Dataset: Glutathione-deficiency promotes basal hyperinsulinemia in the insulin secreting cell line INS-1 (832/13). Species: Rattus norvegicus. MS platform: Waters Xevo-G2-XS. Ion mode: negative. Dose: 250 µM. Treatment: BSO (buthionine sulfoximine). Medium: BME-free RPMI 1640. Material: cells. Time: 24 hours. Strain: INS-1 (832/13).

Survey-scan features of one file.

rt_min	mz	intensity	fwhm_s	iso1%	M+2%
6.30	390.120	2.3e4	3	-	-
6.30	414.138	2.1e4	3	-	-
6.30	508.217	1.6e4	3	11	-
6.30	520.216	1.4e4	3	14	-
6.30	458.190	1.3e4	3	-	-
6.30	507.215	1.1e4	3	-	-
6.30	497.209	9.9e3	3	-	-
6.30	457.186	8.4e3	3	-	-
6.30	519.213	7.6e3	3	-	-
6.30	440.163	5.6e3	3	-	-
6.30	482.187	5.5e3	3	33	-
6.31	499.215	8.3e4	3	-	-
6.31	399.154	6.5e4	3	3	3
6.31	411.164	4.3e4	3	-	-
6.31	498.212	4.1e4	3	-	-
6.31	188.055	3.5e4	3	-	-
6.31	398.150	3.4e4	3	-	-
6.31	351.142	2.2e4	3	-	-
6.31	387.118	1.8e4	3	-	-
6.31	413.375	1.1e4	2	-	-
6.31	571.240	1.1e4	3	-	-
6.31	397.148	8.6e3	4	-	-
6.31	570.229	7.2e3	3	-	-
6.31	427.149	5.1e3	3	-	-
6.31	308.118	1.6e4	3	-	-
6.32	500.204	3.2e4	2	11	4
6.32	386.116	9.4e3	3	-	-
6.32	218.085	5.2e3	3	24	-
6.32	222.098	2.4e4	4	10	3
6.32	620.244	1.2e4	3	14	7
6.32	619.239	6.7e3	4	-	-
6.33	348.089	1.0e4	3	23	-
6.33	525.152	9.2e3	3	-	-
6.33	434.138	6.8e3	2	-	-
6.33	555.164	2.4e4	3	19	6
6.33	506.158	1.3e4	2	-	-
6.33	94.980	1.2e4	19	-	-
6.35	293.099	1.1e4	3	17	-
6.36	435.124	1.8e4	4	24	-
6.36	176.055	1.5e4	4	-	-
6.36	248.970	1.0e4	4	-	-
6.36	324.092	7.8e3	3	-	-
6.36	162.030	6.6e3	11	-	-
6.36	245.076	1.1e4	2	-	-
6.36	104.034	7.4e3	5	-	-
6.37	280.105	3.8e4	12	28	-
6.37	287.094	2.9e4	2	-	-
6.37	405.114	5.8e3	5	-	-
6.37	406.122	5.2e3	3	-	-
6.37	501.203	4.8e3	2	-	-
6.37	168.027	4.4e4	5	-	-
6.37	337.061	2.2e4	3	12	-
6.37	380.059	1.7e4	5	16	14
6.37	359.044	1.4e4	3	10	-
6.37	311.168	5.2e3	11	-	-
6.38	146.271	8.0e4	2	-	-
6.38	151.061	3.9e4	3	-	-
6.38	128.296	2.0e4	2	-	-
6.38	241.083	1.3e4	3	-	-
6.38	146.381	1.2e4	1	-	-
6.38	133.051	1.1e4	3	-	-
6.38	586.174	9.1e3	3	27	15
6.38	572.082	6.8e3	3	22	-
6.38	150.058	6.4e3	3	-	-
6.39	445.369	1.4e4	2	-	-
6.39	596.194	1.1e4	7	32	-
6.39	186.076	5.6e3	3	-	-
6.39	331.054	5.5e3	3	-	-
6.39	407.166	5.4e3	3	-	-
6.39	308.420	3.4e4	2	-	-
6.39	218.067	1.7e4	3	-	-
6.39	349.069	1.5e4	2	-	-
6.39	126.055	1.4e4	3	-	-
6.39	200.056	1.1e4	3	-	-
6.39	640.167	8.4e3	2	-	-
6.39	259.093	8.3e3	8	-	-
6.39	156.066	8.1e3	2	-	-
6.39	313.115	6.1e3	3	-	-
6.40	217.082	7.8e4	8	-	-
6.40	476.148	6.9e4	3	21	5
6.40	290.088	5.3e4	2	12	-
6.40	563.257	4.8e4	2	22	-
6.40	144.066	3.7e4	3	-	-
6.40	246.097	2.7e4	3	-	-
6.40	325.184	1.6e4	10	22	8
6.40	127.050	1.3e4	9	-	-
6.40	289.103	1.2e4	2	-	-
6.40	828.232	7.3e3	3	31	-
6.40	291.087	6.9e3	4	-	-
6.40	367.082	5.8e3	2	-	-
6.40	247.097	5.7e3	2	-	-
6.40	362.023	5.2e3	3	-	-
6.40	427.147	5.0e3	3	28	-
6.40	637.220	6.3e4	3	26	-
6.40	307.436	5.8e4	3	-	-
6.40	545.214	5.4e4	3	22	9
6.40	263.123	5.3e4	2	-	-
6.40	143.081	3.0e4	3	-	-
6.40	187.320	2.3e4	2	-	-
6.40	498.130	1.6e4	3	21	-
6.40	434.993	7.2e3	5	20	38
6.40	967.329	6.1e3	2	-	-
6.40	624.207	5.8e3	1	44	-
6.40	169.061	5.6e3	3	-	-
6.40	125.071	5.5e3	3	-	-
6.40	432.991	5.2e3	6	-	-
6.41	399.106	6.0e4	2	13	-
6.41	517.176	1.3e4	3	-	-
6.41	130.049	1.1e4	3	-	-
6.41	623.221	8.5e3	3	-	-
6.41	405.162	6.2e3	3	-	-
6.41	174.040	7.6e4	3	6	-
6.42	391.095	2.4e4	3	18	-
6.42	305.098	5.6e3	7	-	-
6.42	116.034	1.3e4	3	-	-
6.42	195.045	6.0e3	2	-	-
6.43	232.063	2.2e4	3	17	-
6.43	190.071	6.3e3	8	-	-
6.43	424.578	6.3e3	3	18	-
6.43	236.079	5.0e3	1	-	-
6.43	412.145	1.8e4	3	20	-
6.43	367.105	1.6e4	2	19	-
6.43	248.973	1.1e4	6	-	-
6.44	471.267	7.2e3	3	24	-
6.44	239.068	5.3e3	2	-	-
6.45	301.064	1.3e4	2	-	-
6.45	387.151	7.1e3	3	-	-
6.45	257.077	4.8e4	2	11	-
6.45	293.099	3.1e4	2	-	-
6.45	267.110	1.9e4	2	-	-
6.45	784.149	1.3e4	3	33	-
6.45	462.134	1.1e4	3	20	-
6.45	173.055	1.1e4	2	-	-
6.45	249.106	5.1e3	2	-	-
6.46	214.070	1.3e4	8	-	-
6.46	315.100	6.6e3	4	-	-
6.46	448.112	1.6e4	6	-	-
6.47	531.240	5.1e4	3	21	5
6.47	114.018	3.4e4	3	-	-
6.47	132.295	2.8e4	2	-	-
6.47	309.032	1.2e4	3	11	-
6.48	331.013	8.4e3	5	11	-
6.48	136.042	7.3e3	3	-	-
6.48	320.986	6.3e3	5	18	39
6.48	280.105	1.3e4	5	-	-
6.48	539.109	7.9e3	2	26	16
6.49	323.109	6.0e3	3	17	-
6.50	191.019	7.8e3	5	11	-
6.50	251.088	6.0e3	2	-	-
6.50	243.061	5.6e4	2	12	-
6.50	562.090	9.0e3	3	27	14
6.50	154.011	6.6e3	7	-	-
6.51	136.963	2.3e4	5	-	-
6.51	364.119	2.0e4	2	17	8
6.51	252.094	1.6e4	2	-	-
6.51	335.073	1.1e4	2	15	-
6.51	664.118	2.9e4	3	21	5
6.51	572.077	1.2e4	3	19	-
6.51	343.057	7.6e3	2	-	-
6.51	299.066	5.1e3	1	-	-
6.52	160.024	5.1e3	5	-	-
6.52	675.765	1.6e4	3	77	-
6.53	236.986	1.8e4	3	-	-
6.53	435.170	1.0e4	4	23	-
6.53	449.119	6.6e3	3	27	-
6.53	406.115	5.8e3	3	-	-
6.53	531.114	5.0e3	2	-	-
6.54	308.992	3.5e4	2	13	6
6.54	314.963	1.4e4	3	16	10
6.54	288.036	5.4e3	4	-	-
6.54	247.970	4.9e3	10	-	-
6.54	275.022	2.5e4	3	-	-
6.54	455.097	2.1e4	3	17	-
6.54	274.025	5.1e3	2	-	-
6.56	214.049	3.0e4	4	-	-
6.56	478.201	2.2e4	3	20	-
6.56	358.090	7.1e3	5	14	-
6.56	78.957	6.4e3	6	-	-
6.57	376.455	2.6e4	2	-	-
6.57	531.121	8.9e3	3	-	-
6.57	775.189	7.8e3	2	20	-
6.59	302.099	1.3e4	3	-	-
6.59	550.145	4.9e3	3	19	-
6.59	273.036	1.1e4	2	-	-
6.59	407.164	6.9e3	2	19	-
6.60	502.176	4.8e3	4	23	-
6.62	352.996	3.9e4	2	9	60
6.62	356.993	1.4e4	2	-	-
6.62	225.098	1.6e4	4	14	-
6.63	321.131	1.2e4	3	13	-
6.64	463.173	2.9e4	3	20	-
6.64	462.174	6.1e3	3	-	-
6.64	141.016	1.0e4	36	-	-
6.64	280.105	8.3e3	2	-	-
6.66	280.101	9.6e3	7	-	-
6.66	920.958	6.4e3	3	95	-
6.66	316.112	6.5e3	2	-	-
6.67	307.113	4.8e4	8	-	-
6.68	248.973	1.2e4	11	-	-
6.69	290.088	6.7e4	4	13	2
